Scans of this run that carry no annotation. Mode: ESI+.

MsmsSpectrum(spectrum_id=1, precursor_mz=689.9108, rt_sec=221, mz_array=np.array([689.9129, 687.9357, 687.4318, 682.3982, 681.9001, 681.3966, 679.9258, 679.4291, 678.9199, 670.9023, 670.4005, 657.3897, 562.8350, 393.2114, 309.1896, 287.1535, 274.1774, 265.1596, 243.1514, 221.1366, 199.1291, 177.1118, 175.0940, 166.0883, 144.0782, 133.0851, 131.0715, 102.0684, 90.0617, 89.0603, 87.0466]), intensity_array=np.array([100, 32, 56, 4, 12, 15, 6, 15, 23, 6, 5, 4, 3, 3, 4, 3, 5, 4, 5, 9, 4, 21, 3, 4, 13, 37, 5, 4, 4, 27, 4]))

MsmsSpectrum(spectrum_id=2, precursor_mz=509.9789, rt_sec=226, mz_array=np.array([353.2097, 301.8454, 287.1748, 285.8490, 276.1603, 265.1491, 254.1416, 243.1489, 232.1299, 221.1400, 210.1140, 199.1277, 194.1694, 188.0994, 177.1101, 166.0895, 155.0982, 146.0937, 144.0790, 133.0855, 131.0732, 124.0795, 115.0748, 102.0676, 90.0635, 89.0600, 87.0430, 80.0540]), intensity_array=np.array([10, 11, 11, 11, 18, 12, 20, 14, 19, 53, 16, 11, 11, 16, 84, 25, 31, 10, 33, 84, 15, 15, 14, 18, 11, 100, 16, 12]))

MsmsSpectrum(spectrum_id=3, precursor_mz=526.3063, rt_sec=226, mz_array=np.array([520.6320, 519.6578, 519.3108, 518.9769, 513.6620, 437.2334, 276.1488, 265.1499, 254.1422, 243.1560, 235.8002, 232.1294, 221.1374, 210.1170, 209.0966, 199.1257, 188.1031, 177.1140, 166.0904, 155.1100, 144.0768, 133.0870, 124.0824, 117.0912, 115.0742, 102.0698, 89.0594]), intensity_array=np.array([32, 13, 21, 18, 13, 13, 30, 22, 31, 27, 20, 33, 29, 83, 16, 22, 48, 46, 91, 14, 42, 100, 18, 37, 16, 37, 71]))

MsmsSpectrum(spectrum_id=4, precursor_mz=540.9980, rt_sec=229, mz_array=np.array([523.2924, 462.1654, 437.2457, 435.2195, 397.2413, 366.2171, 332.2012, 298.1371, 265.1605, 254.1447, 243.1500, 234.1565, 221.1395, 221.1173, 215.1273, 210.1190, 199.1234, 188.1026, 177.1122, 168.1068, 166.0905, 155.1003, 146.0942, 144.0740, 134.0954, 133.0857, 124.0811, 111.0734, 102.0625, 90.0615, 89.0599, 87.0452, 80.0564]), intensity_array=np.array([13, 6, 8, 9, 8, 6, 7, 8, 10, 14, 22, 6, 6, 7, 19, 19, 21, 10, 53, 10, 27, 10, 11, 7, 7, 97, 18, 7, 9, 8, 100, 14, 9]))

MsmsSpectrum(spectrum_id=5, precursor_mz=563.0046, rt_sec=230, mz_array=np.array([561.3420, 560.2926, 525.2863, 525.2233, 364.1880, 353.1612, 341.1102, 320.1758, 276.1631, 263.8096, 262.7305, 243.1535, 232.1299, 221.1360, 210.1124, 199.1288, 191.7731, 188.1004, 177.1117, 166.0895, 155.0981, 144.0795, 133.0858, 124.0805, 118.0947, 103.0368, 102.0714, 100.9006, 89.0604, 80.0552]), intensity_array=np.array([10, 9, 10, 8, 8, 9, 11, 8, 18, 8, 14, 10, 16, 39, 8, 34, 10, 9, 68, 36, 19, 17, 93, 17, 8, 13, 19, 10, 100, 9]))

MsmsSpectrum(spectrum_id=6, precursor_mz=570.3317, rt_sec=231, mz_array=np.array([564.9944, 564.6556, 541.3387, 513.0753, 502.6529, 433.2249, 327.1297, 316.8569, 276.1571, 265.1707, 254.1425, 232.0001, 222.1382, 221.1382, 215.1283, 199.1294, 188.1012, 178.1148, 177.1154, 175.0955, 166.0919, 144.0770, 133.0861, 124.0812, 122.0635, 95.0193, 93.0714, 89.0607]), intensity_array=np.array([12, 9, 9, 11, 9, 11, 9, 12, 16, 12, 32, 9, 10, 34, 12, 23, 35, 11, 64, 15, 22, 42, 69, 14, 22, 12, 11, 100]))

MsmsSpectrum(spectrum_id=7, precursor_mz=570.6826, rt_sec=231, mz_array=np.array([567.2948, 564.6254, 561.2585, 375.1967, 356.2585, 313.1427, 285.8581, 276.1548, 269.1027, 265.1618, 256.1512, 254.1492, 252.1643, 243.1519, 232.1310, 222.1399, 221.1390, 219.1258, 210.1168, 199.1260, 199.1043, 188.1047, 178.1105, 177.1131, 168.1073, 167.0953, 161.1184, 155.1001, 144.0799, 133.0853, 124.0833, 117.0870, 89.0599, 87.0428, 80.0526]), intensity_array=np.array([9, 8, 9, 15, 8, 7, 10, 11, 8, 15, 8, 21, 12, 19, 33, 12, 28, 15, 42, 22, 8, 21, 8, 52, 9, 7, 8, 25, 12, 100, 18, 10, 77, 10, 26]))

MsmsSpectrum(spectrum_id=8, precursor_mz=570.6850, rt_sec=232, mz_array=np.array([568.6702, 568.3876, 567.2695, 565.7562, 554.4808, 528.6306, 523.2680, 507.2290, 305.1514, 285.8453, 282.2309, 281.1762, 265.1636, 254.1570, 249.1223, 243.1516, 232.1296, 231.1191, 221.1438, 210.1141, 209.1352, 207.7828, 177.1151, 168.1064, 166.0890, 155.0978, 154.0934, 134.0888, 133.0855, 133.0358, 131.0687, 117.0882, 106.0816, 102.0678, 89.0608, 81.0695]), intensity_array=np.array([11, 15, 12, 12, 12, 12, 14, 17, 14, 12, 12, 12, 21, 11, 11, 19, 30, 12, 18, 14, 15, 11, 83, 15, 44, 37, 15, 24, 100, 11, 27, 19, 13, 24, 94, 11]))

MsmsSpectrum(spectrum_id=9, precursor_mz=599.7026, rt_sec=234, mz_array=np.array([597.9890, 597.3643, 595.0043, 593.0139, 585.6590, 486.3114, 471.2927, 410.2663, 397.2336, 342.1909, 317.3797, 313.1505, 309.1673, 295.2804, 292.8234, 283.1787, 273.1630, 270.8215, 265.1606, 259.1514, 254.1447, 243.1499, 234.1347, 232.1322, 221.1384, 215.1373, 199.1279, 188.8351, 188.1097, 177.1134, 175.1005, 166.0918, 153.0688, 133.0835, 117.0917, 89.0609]), intensity_array=np.array([15, 17, 11, 14, 12, 12, 12, 12, 21, 11, 12, 14, 12, 12, 12, 18, 13, 14, 28, 19, 34, 34, 11, 14, 31, 15, 43, 12, 15, 67, 13, 16, 11, 100, 20, 64]))

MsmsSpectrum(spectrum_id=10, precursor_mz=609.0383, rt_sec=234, mz_array=np.array([607.3875, 606.6677, 606.3531, 606.0028, 590.2728, 484.2502, 346.1781, 320.1834, 319.1749, 309.1931, 304.1766, 303.1693, 301.1603, 298.1696, 258.1504, 251.1412, 243.1542, 232.1259, 222.1436, 221.1399, 210.1201, 199.1206, 181.1072, 180.1027, 177.1108, 175.0977, 168.1079, 166.0900, 155.1017, 146.0977, 133.0850, 131.0720, 117.0906, 102.0690, 89.0597, 80.0553]), intensity_array=np.array([7, 13, 7, 14, 7, 8, 7, 11, 8, 8, 8, 9, 7, 7, 6, 7, 22, 10, 9, 17, 16, 11, 12, 29, 69, 12, 8, 18, 12, 17, 100, 13, 11, 11, 86, 12]))

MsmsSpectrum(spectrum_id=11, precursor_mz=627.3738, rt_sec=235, mz_array=np.array([625.0352, 624.0297, 623.9741, 623.7134, 623.0355, 622.0458, 620.3769, 539.9446, 496.2094, 414.9756, 413.9704, 408.2379, 405.1754, 395.9751, 385.1466, 361.7318, 323.8445, 309.1758, 303.1715, 291.9332, 291.1706, 289.9499, 257.1472, 256.8286, 254.1385, 253.9909, 245.9396, 215.1294, 199.1252, 178.1181, 177.1075, 168.1109, 166.0893, 162.0864, 133.0858, 89.0627]), intensity_array=np.array([18, 100, 10, 4, 7, 10, 5, 4, 5, 5, 6, 6, 5, 9, 4, 5, 4, 6, 5, 4, 6, 11, 4, 4, 8, 4, 6, 4, 5, 7, 6, 6, 8, 4, 10, 17]))

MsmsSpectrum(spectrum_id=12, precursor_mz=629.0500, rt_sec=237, mz_array=np.array([629.0514, 625.0423, 623.9315, 616.3706, 606.7247, 578.0956, 567.2731, 503.2982, 499.6647, 476.9839, 419.1345, 349.1965, 338.0518, 327.1998, 294.8280, 293.1906, 287.6962, 267.1795, 243.1503, 219.1238, 217.0439, 205.1624, 188.1027, 183.9356, 181.9693, 180.1074, 177.1116, 166.0902, 155.0890, 144.0802, 136.0069, 134.8452, 133.0847, 124.0804, 89.0621, 80.0548]), intensity_array=np.array([17, 13, 15, 10, 11, 11, 15, 11, 12, 14, 12, 21, 11, 15, 14, 11, 11, 15, 21, 12, 11, 13, 24, 12, 15, 12, 31, 18, 11, 16, 16, 12, 100, 15, 27, 22]))

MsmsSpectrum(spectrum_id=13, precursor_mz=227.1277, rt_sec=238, mz_array=np.array([205.9300, 204.1194, 181.9418, 163.1082, 161.9688, 156.0744, 147.1179, 126.0559, 124.0498, 105.0717, 77.0038]), intensity_array=np.array([62, 55, 76, 100, 100, 76, 79, 83, 86, 72, 62]))

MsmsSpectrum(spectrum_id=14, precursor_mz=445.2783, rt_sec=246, mz_array=np.array([445.2757, 443.3559, 443.2327, 441.0035, 429.3032, 428.3110, 425.2937, 411.3083, 386.2228, 383.1174, 373.2278, 369.8293, 359.1936, 334.0008, 329.1926, 327.0447, 303.1577, 301.1631, 289.2132, 274.9388, 274.2322, 255.1020, 237.1313, 231.1436, 223.1757, 202.0591, 191.0848, 163.1204, 154.0829, 142.9428, 135.0815, 133.0866, 125.1001, 117.0910, 83.0850, 81.0707]), intensity_array=np.array([100, 5, 6, 5, 14, 9, 13, 9, 5, 5, 5, 5, 5, 8, 5, 5, 6, 5, 7, 11, 6, 7, 5, 8, 11, 6, 7, 6, 8, 6, 8, 8, 7, 5, 6, 6]))

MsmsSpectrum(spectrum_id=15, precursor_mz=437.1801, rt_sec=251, mz_array=np.array([437.1774, 434.7769, 430.1535, 418.3030, 417.2942, 400.3097, 397.1195, 381.2804, 379.2085, 378.1245, 377.1522, 362.6963, 359.2333, 355.2468, 335.1727, 317.1358, 311.2018, 307.1846, 306.1743, 295.1545, 287.1481, 268.1699, 265.1294, 253.2017, 239.1333, 236.1126, 235.1309, 233.0705, 227.0986, 175.1110, 161.0650, 131.0682, 121.0641, 119.0882, 87.0435, 86.0983]), intensity_array=np.array([100, 19, 9, 11, 8, 9, 15, 8, 16, 9, 36, 9, 8, 11, 8, 27, 9, 8, 8, 16, 11, 10, 9, 12, 10, 8, 38, 8, 8, 22, 8, 8, 9, 18, 10, 11]))

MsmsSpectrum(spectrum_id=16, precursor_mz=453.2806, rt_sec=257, mz_array=np.array([453.2810, 451.2262, 443.6689, 434.1560, 431.0403, 416.1376, 397.1085, 394.2553, 394.1311, 393.2718, 380.7244, 351.2577, 347.8512, 335.1449, 332.1263, 327.2738, 323.1946, 309.9784, 303.1512, 295.1570, 293.2490, 282.9662, 273.1031, 261.1114, 237.2375, 209.1335, 203.1036, 193.1274, 193.0983, 161.1312, 132.0809, 123.0769, 121.0995, 120.0919, 115.0081, 102.0662]), intensity_array=np.array([100, 3, 3, 3, 4, 3, 3, 3, 5, 5, 3, 7, 4, 3, 3, 4, 4, 4, 3, 3, 3, 3, 3, 6, 3, 3, 4, 4, 3, 6, 3, 4, 5, 5, 3, 8]))

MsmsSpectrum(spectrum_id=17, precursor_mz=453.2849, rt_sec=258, mz_array=np.array([453.2840, 451.2705, 450.2807, 450.1767, 436.2503, 408.1393, 405.0992, 396.2926, 395.2555, 393.1941, 392.1878, 377.1765, 375.2675, 359.0554, 357.2065, 352.2545, 345.2840, 341.2401, 318.1778, 295.1562, 291.1829, 276.1439, 275.2049, 270.2976, 254.1459, 250.2020, 179.0352, 175.1493, 175.1042, 171.1606, 152.0707, 149.1272, 147.1148, 124.0799, 109.1010, 81.0714]), intensity_array=np.array([100, 18, 6, 6, 6, 8, 5, 5, 9, 5, 8, 5, 11, 6, 6, 6, 6, 6, 6, 5, 7, 5, 7, 5, 5, 7, 5, 7, 6, 8, 6, 6, 14, 6, 5, 10]))

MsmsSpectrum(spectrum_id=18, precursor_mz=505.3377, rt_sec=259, mz_array=np.array([505.3337, 503.3085, 502.3546, 491.2477, 486.3275, 464.2537, 452.3394, 451.0807, 430.2227, 426.2488, 405.2718, 393.1801, 375.2466, 334.0966, 303.1432, 301.2347, 300.8825, 288.9724, 270.0841, 255.1456, 233.0630, 231.1057, 219.1653, 204.1819, 198.9883, 178.0367, 177.1078, 161.1338, 159.0985, 133.0988, 123.1140, 119.0859, 115.0732, 103.0377, 87.0478, 84.0519]), intensity_array=np.array([100, 7, 7, 6, 6, 8, 8, 6, 7, 7, 12, 7, 12, 6, 6, 6, 7, 7, 6, 8, 8, 6, 6, 8, 6, 8, 6, 14, 6, 8, 8, 7, 7, 9, 8, 8]))

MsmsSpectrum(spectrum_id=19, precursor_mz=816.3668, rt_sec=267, mz_array=np.array([816.3611, 813.2849, 813.2003, 800.3367, 799.3370, 799.2777, 794.8602, 779.6394, 719.8417, 687.9005, 665.1506, 664.3895, 591.6820, 577.2612, 575.2625, 559.2378, 503.0609, 473.1445, 461.8907, 456.1277, 431.1412, 430.1288, 429.1237, 386.1023, 385.0952, 368.1152, 357.1560, 356.1505, 344.1667, 341.0746, 229.8865, 193.1222, 193.0470, 151.0147, 149.0254, 118.0765]), intensity_array=np.array([100, 27, 24, 41, 24, 18, 17, 20, 18, 21, 23, 22, 18, 20, 17, 22, 20, 29, 21, 17, 17, 45, 74, 31, 97, 18, 24, 19, 21, 26, 17, 29, 34, 22, 33, 18]))

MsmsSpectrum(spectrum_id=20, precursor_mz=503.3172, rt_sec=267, mz_array=np.array([503.3188, 501.2463, 501.1090, 494.7065, 484.9448, 472.1867, 465.1472, 463.2604, 460.9942, 456.0624, 447.2880, 446.5016, 442.2996, 440.5031, 408.1821, 406.2071, 391.0174, 389.1442, 359.1965, 355.0825, 353.1883, 298.0702, 247.1601, 207.1389, 196.0142, 187.0217, 181.0757, 177.1246, 159.1199, 149.0929, 148.0633, 143.0869, 133.0916, 130.0639, 99.0794, 89.0595]), intensity_array=np.array([100, 10, 6, 6, 8, 5, 6, 5, 7, 5, 5, 7, 7, 7, 8, 6, 6, 6, 5, 5, 5, 6, 5, 5, 5, 6, 7, 5, 8, 5, 5, 10, 6, 6, 6, 5]))

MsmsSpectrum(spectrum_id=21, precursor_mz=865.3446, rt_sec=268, mz_array=np.array([865.3455, 863.3958, 862.9210, 861.4020, 844.1387, 794.8676, 794.1972, 764.7361, 704.1803, 661.9702, 657.0508, 587.2327, 580.3019, 518.1789, 493.2067, 475.1478, 463.1472, 431.1292, 430.1160, 429.2701, 429.1089, 423.2552, 397.2473, 393.2191, 387.0924, 386.2254, 386.1072, 385.0954, 361.0830, 299.1339, 295.0999, 215.0291, 177.1115, 175.1041, 131.0835, 117.0693]), intensity_array=np.array([100, 5, 6, 5, 5, 6, 6, 8, 5, 7, 5, 5, 5, 9, 6, 8, 5, 5, 6, 5, 5, 7, 6, 6, 5, 7, 9, 10, 5, 5, 5, 7, 5, 6, 8, 4]))

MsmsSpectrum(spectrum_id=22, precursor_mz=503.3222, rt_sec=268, mz_array=np.array([503.3189, 501.2930, 501.2058, 484.3098, 464.1507, 463.9238, 458.9909, 449.0745, 385.1310, 351.1978, 347.0242, 329.1367, 303.6805, 294.1024, 277.0984, 277.0096, 272.1881, 266.1146, 260.8372, 256.2160, 249.1457, 240.0814, 203.1415, 203.1050, 201.1620, 195.1044, 173.1339, 173.0863, 171.1135, 153.1220, 130.0799, 123.1152, 119.0838, 119.0464, 117.0902, 109.0636]), intensity_array=np.array([100, 5, 5, 5, 5, 5, 6, 5, 4, 5, 6, 5, 5, 4, 5, 4, 4, 6, 5, 8, 5, 5, 5, 5, 6, 4, 5, 5, 4, 5, 4, 6, 5, 5, 6, 5]))

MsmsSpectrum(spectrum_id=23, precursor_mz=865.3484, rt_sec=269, mz_array=np.array([865.3461, 840.8796, 822.3234, 803.3170, 798.4279, 782.7901, 661.3396, 660.8746, 658.1752, 624.7809, 594.3478, 588.0051, 541.2746, 516.2493, 509.2735, 506.1069, 495.3527, 481.5688, 431.2120, 386.0963, 369.1625, 334.2240, 329.1092, 325.7132, 239.1525, 239.1333, 219.1169, 217.0980, 215.0369, 211.1375, 208.0816, 196.1324, 193.1297, 181.1295, 137.0955, 133.9759]), intensity_array=np.array([100, 10, 10, 9, 17, 10, 12, 13, 9, 10, 11, 11, 9, 10, 10, 10, 13, 9, 9, 11, 10, 10, 10, 9, 10, 11, 10, 10, 13, 12, 11, 11, 9, 11, 12, 12]))

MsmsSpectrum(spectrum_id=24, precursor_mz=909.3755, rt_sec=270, mz_array=np.array([909.3664, 906.6104, 906.4128, 906.2505, 905.4302, 882.7775, 831.3632, 793.8605, 779.9774, 694.3182, 613.3441, 552.8390, 551.3155, 549.4020, 517.1586, 501.3100, 475.2509, 475.0192, 466.1990, 457.1638, 447.0148, 429.1287, 422.1450, 392.2434, 389.2035, 386.0947, 385.0873, 364.9526, 338.1272, 337.1321, 323.1606, 308.9174, 241.1582, 215.0025, 211.1486, 129.0662]), intensity_array=np.array([100, 8, 12, 8, 10, 8, 8, 8, 11, 12, 9, 9, 8, 8, 8, 8, 9, 10, 9, 8, 8, 14, 8, 10, 9, 13, 8, 14, 9, 8, 10, 10, 8, 8, 9, 8]))

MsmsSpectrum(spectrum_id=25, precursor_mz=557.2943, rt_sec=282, mz_array=np.array([557.2922, 555.6263, 555.2189, 554.3347, 545.0296, 541.3897, 537.3506, 535.3389, 532.2167, 517.1698, 471.1284, 461.1312, 431.1545, 422.2444, 391.2231, 375.2077, 355.0687, 349.2578, 344.2626, 339.1809, 308.2479, 291.2185, 243.1150, 233.1738, 221.1167, 216.1107, 199.1262, 197.1391, 188.0837, 185.9254, 175.1348, 131.0741, 117.0890, 115.0792, 102.0740, 81.0696]), intensity_array=np.array([100, 2, 6, 4, 3, 14, 2, 4, 3, 3, 2, 4, 3, 2, 2, 2, 2, 4, 3, 3, 3, 3, 2, 6, 4, 3, 2, 2, 3, 2, 12, 9, 10, 5, 3, 6]))

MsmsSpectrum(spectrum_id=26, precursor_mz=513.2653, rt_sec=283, mz_array=np.array([513.2645, 511.3319, 511.2393, 510.3125, 510.2094, 493.2186, 489.2237, 489.0003, 477.3440, 458.1900, 456.3190, 451.2751, 381.2520, 369.1651, 355.1644, 355.0776, 349.2569, 344.1322, 323.9340, 304.1747, 287.1802, 273.1602, 255.1669, 243.0897, 240.1589, 233.0894, 219.1123, 199.1429, 175.1469, 149.1396, 134.0868, 133.1014, 131.0942, 114.0539, 89.0606, 81.0725]), intensity_array=np.array([100, 8, 21, 9, 7, 6, 8, 6, 7, 6, 8, 7, 9, 10, 12, 9, 7, 7, 6, 9, 7, 12, 6, 6, 8, 8, 6, 9, 6, 7, 9, 7, 11, 7, 11, 9]))

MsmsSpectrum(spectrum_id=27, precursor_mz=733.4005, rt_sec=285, mz_array=np.array([733.3953, 731.3919, 730.9536, 730.4792, 729.5574, 729.4044, 709.2448, 673.2706, 604.9865, 586.3276, 579.0045, 561.2525, 535.5830, 523.2522, 509.1815, 453.2124, 420.2463, 413.2787, 388.2603, 385.0007, 361.0868, 355.2395, 332.1557, 323.2153, 303.1362, 295.1072, 278.8555, 247.1756, 235.9447, 231.0374, 219.1094, 216.1303, 190.1198, 190.0494, 151.0095, 88.9183]), intensity_array=np.array([100, 9, 10, 9, 8, 8, 10, 9, 9, 8, 10, 11, 9, 8, 8, 8, 14, 8, 10, 9, 9, 19, 8, 11, 8, 9, 9, 8, 8, 9, 9, 8, 9, 9, 10, 12]))

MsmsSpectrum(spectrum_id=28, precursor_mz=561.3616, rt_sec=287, mz_array=np.array([561.3602, 559.3178, 559.2422, 547.3243, 545.3063, 541.3945, 541.0736, 538.6379, 520.0199, 507.0070, 467.3516, 443.2620, 439.7535, 420.2278, 404.2408, 395.2320, 387.2441, 385.2113, 381.2433, 377.2495, 370.1649, 364.2329, 299.1436, 281.2274, 265.1441, 245.1451, 229.1282, 227.9735, 225.0198, 178.1076, 161.1134, 142.9381, 120.0799, 117.0671, 109.1004, 102.0699]), intensity_array=np.array([100, 7, 7, 5, 11, 8, 5, 9, 5, 6, 10, 6, 6, 9, 8, 5, 5, 6, 5, 6, 7, 8, 5, 6, 5, 5, 5, 7, 6, 6, 5, 8, 4, 5, 6, 7]))

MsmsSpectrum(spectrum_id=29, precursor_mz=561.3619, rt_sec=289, mz_array=np.array([561.3662, 559.2205, 546.2919, 545.3434, 545.3038, 529.4079, 499.2625, 486.9604, 484.3675, 425.2099, 422.2365, 362.2221, 344.7122, 331.1026, 317.1638, 291.2142, 277.1408, 275.1950, 258.1395, 245.1515, 244.1499, 237.1271, 211.1635, 210.1166, 203.0853, 200.1500, 187.0549, 155.0957, 151.1055, 149.1367, 142.0769, 133.0845, 131.0820, 117.0702, 111.0437, 81.0707]), intensity_array=np.array([100, 6, 8, 9, 8, 9, 7, 8, 6, 11, 7, 7, 8, 6, 8, 8, 8, 10, 6, 13, 8, 7, 6, 11, 7, 7, 6, 8, 9, 13, 8, 8, 8, 6, 7, 7]))

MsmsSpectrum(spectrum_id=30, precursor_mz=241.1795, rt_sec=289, mz_array=np.array([241.1820, 222.1562, 202.1083, 187.1447, 181.1587, 177.1631, 153.0395, 142.1292, 141.1217, 139.0806, 135.1158, 123.1170, 107.0892, 107.0669, 104.0606, 85.1015]), intensity_array=np.array([100, 6, 5, 5, 12, 5, 9, 11, 9, 8, 6, 6, 7, 5, 5, 8]))

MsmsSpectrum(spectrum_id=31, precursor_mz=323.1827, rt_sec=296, mz_array=np.array([323.1814, 321.6546, 321.1571, 319.6867, 304.1958, 265.1411, 263.1599, 263.1207, 231.0586, 230.1704, 221.1096, 203.1472, 202.1057, 197.9687, 197.0271, 192.9545, 183.1375, 180.1478, 179.1416, 178.0894, 163.1421, 151.1077, 125.1013, 123.1119, 105.0483, 86.1015]), intensity_array=np.array([100, 6, 17, 5, 5, 37, 30, 6, 5, 8, 6, 8, 7, 6, 5, 5, 11, 14, 13, 6, 5, 7, 9, 24, 5, 14]))

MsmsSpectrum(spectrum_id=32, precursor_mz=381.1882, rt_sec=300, mz_array=np.array([381.1921, 379.2222, 363.2741, 356.1382, 343.1223, 321.1687, 305.1631, 296.1430, 291.1325, 276.1185, 221.1533, 219.1404, 201.0913, 193.0653, 189.0878, 185.1285, 180.1487, 180.1225, 179.1408, 179.1088, 172.1182, 169.0967, 160.0972, 143.0858, 133.1002, 129.0747, 121.0995, 87.0442, 85.9701, 83.0865]), intensity_array=np.array([100, 9, 6, 11, 13, 18, 5, 5, 5, 6, 6, 6, 7, 4, 8, 14, 11, 6, 12, 4, 6, 6, 5, 8, 6, 6, 4, 6, 6, 6]))

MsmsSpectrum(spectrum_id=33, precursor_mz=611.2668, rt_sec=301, mz_array=np.array([611.2655, 609.2572, 608.2738, 578.1312, 577.1273, 552.2643, 551.2549, 493.2392, 492.2373, 491.2313, 481.2631, 459.3440, 391.1522, 386.0987, 385.0903, 350.1406, 327.2006, 313.1803, 311.1741, 291.1933, 265.1458, 243.2092, 237.0752, 230.1826, 229.1578, 219.1733, 198.2092, 193.0472, 189.1333, 189.1111, 173.1373, 171.1161, 159.1193, 121.1000, 117.0898, 85.0266]), intensity_array=np.array([100, 5, 6, 6, 12, 10, 28, 6, 10, 13, 4, 4, 6, 8, 10, 4, 5, 5, 6, 6, 4, 5, 9, 6, 24, 5, 4, 9, 5, 5, 6, 9, 5, 6, 5, 6]))

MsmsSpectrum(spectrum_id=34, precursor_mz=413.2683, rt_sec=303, mz_array=np.array([413.2654, 411.3533, 411.2986, 411.2088, 411.1902, 409.1534, 407.1679, 407.1279, 399.1057, 394.3133, 394.2822, 387.1553, 385.1715, 367.1784, 352.1763, 351.2154, 351.1774, 349.1742, 313.1871, 312.2614, 311.2473, 292.1040, 279.0641, 269.1151, 262.8144, 259.9890, 237.9443, 201.1411, 200.0945, 179.9874, 155.0888, 149.1343, 149.1105, 145.9834, 119.0897]), intensity_array=np.array([100, 3, 5, 16, 16, 5, 3, 3, 3, 3, 2, 4, 3, 3, 3, 7, 17, 4, 4, 3, 3, 3, 3, 3, 4, 5, 3, 2, 4, 3, 6, 3, 4, 5, 7]))

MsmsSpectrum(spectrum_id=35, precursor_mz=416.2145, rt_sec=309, mz_array=np.array([135.0800, 133.0641, 120.0893, 119.0859, 117.0685, 91.0541]), intensity_array=np.array([13, 2, 13, 100, 3, 3]))

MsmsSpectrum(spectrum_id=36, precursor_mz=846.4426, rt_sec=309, mz_array=np.array([844.3690, 844.3094, 843.3564, 842.3578, 787.3822, 782.3141, 771.5983, 759.6078, 666.3048, 665.0504, 589.3011, 551.2990, 485.2729, 437.1963, 435.2868, 434.2714, 433.2380, 432.2397, 426.7812, 417.2373, 416.2160, 415.2092, 348.8549, 290.9859, 282.1502, 281.1393, 277.1093, 247.1755, 229.1996, 225.1468, 187.0762, 181.0987, 147.0687, 136.0825, 135.0806, 119.0865]), intensity_array=np.array([7, 6, 9, 9, 14, 6, 9, 6, 12, 10, 6, 8, 6, 36, 9, 8, 19, 36, 8, 9, 30, 100, 8, 7, 7, 6, 7, 7, 7, 6, 8, 7, 8, 7, 55, 67]))

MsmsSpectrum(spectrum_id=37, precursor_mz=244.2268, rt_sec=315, mz_array=np.array([244.2293, 228.0982, 227.1995, 226.2091, 203.2201, 202.2185, 184.2063, 87.0465]), intensity_array=np.array([100, 7, 8, 6, 24, 96, 14, 7]))

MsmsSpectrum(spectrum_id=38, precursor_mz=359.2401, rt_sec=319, mz_array=np.array([359.2419, 357.2737, 357.1447, 342.2531, 341.3251, 341.2435, 340.2333, 316.2323, 275.2101, 261.1803, 243.2169, 237.1726, 229.1964, 221.9150, 221.1622, 211.1426, 194.1231, 191.1424, 179.1576, 159.1153, 151.1093, 147.1145, 145.0883, 140.1107, 137.0646, 136.1186, 135.1180, 121.0932, 119.0839, 115.0791, 107.0886, 79.0509]), intensity_array=np.array([100, 13, 18, 4, 4, 4, 4, 4, 6, 5, 3, 7, 4, 5, 3, 5, 4, 5, 4, 4, 5, 5, 5, 7, 3, 5, 4, 4, 4, 7, 4, 3]))

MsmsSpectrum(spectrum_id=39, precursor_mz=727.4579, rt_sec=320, mz_array=np.array([725.3304, 724.4427, 724.4082, 724.3201, 723.4073, 723.3117, 698.6880, 667.3152, 664.1783, 605.2866, 547.2415, 485.2440, 433.2954, 431.0987, 424.1458, 419.1864, 416.2866, 415.2823, 414.2633, 413.2741, 390.7514, 369.3116, 359.2982, 357.2794, 324.7229, 213.1683, 169.1043, 161.0947, 160.1225, 159.1150, 120.0827, 95.0857, 87.0386]), intensity_array=np.array([11, 2, 2, 3, 3, 4, 2, 2, 2, 3, 3, 4, 17, 2, 3, 2, 16, 100, 3, 10, 3, 3, 2, 5, 2, 2, 2, 3, 3, 2, 3, 2, 3]))

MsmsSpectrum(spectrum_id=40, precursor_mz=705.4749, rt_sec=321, mz_array=np.array([415.2835, 376.2951, 375.2887, 374.2791, 373.2738, 359.2934, 358.2850, 357.2791, 356.2681, 355.2633, 339.2647, 337.2529, 301.2147, 275.2059, 248.1768, 247.1664, 243.2086, 235.1704, 230.1941, 215.1795, 195.1377, 193.1187, 189.1658, 187.1481, 181.1227, 163.1485, 153.0912, 147.1160, 135.1200, 133.0833]), intensity_array=np.array([2, 4, 7, 3, 7, 3, 16, 100, 4, 20, 8, 8, 2, 4, 2, 4, 3, 3, 2, 5, 6, 2, 4, 5, 3, 4, 3, 3, 3, 2]))

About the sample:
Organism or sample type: Homo sapiens
Mass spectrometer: maXis impact HD
Sample: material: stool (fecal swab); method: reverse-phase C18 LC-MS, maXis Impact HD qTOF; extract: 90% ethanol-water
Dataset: American Gut Phase 1 - Metabolomics
Keywords: human, stool, fecal, metabolome
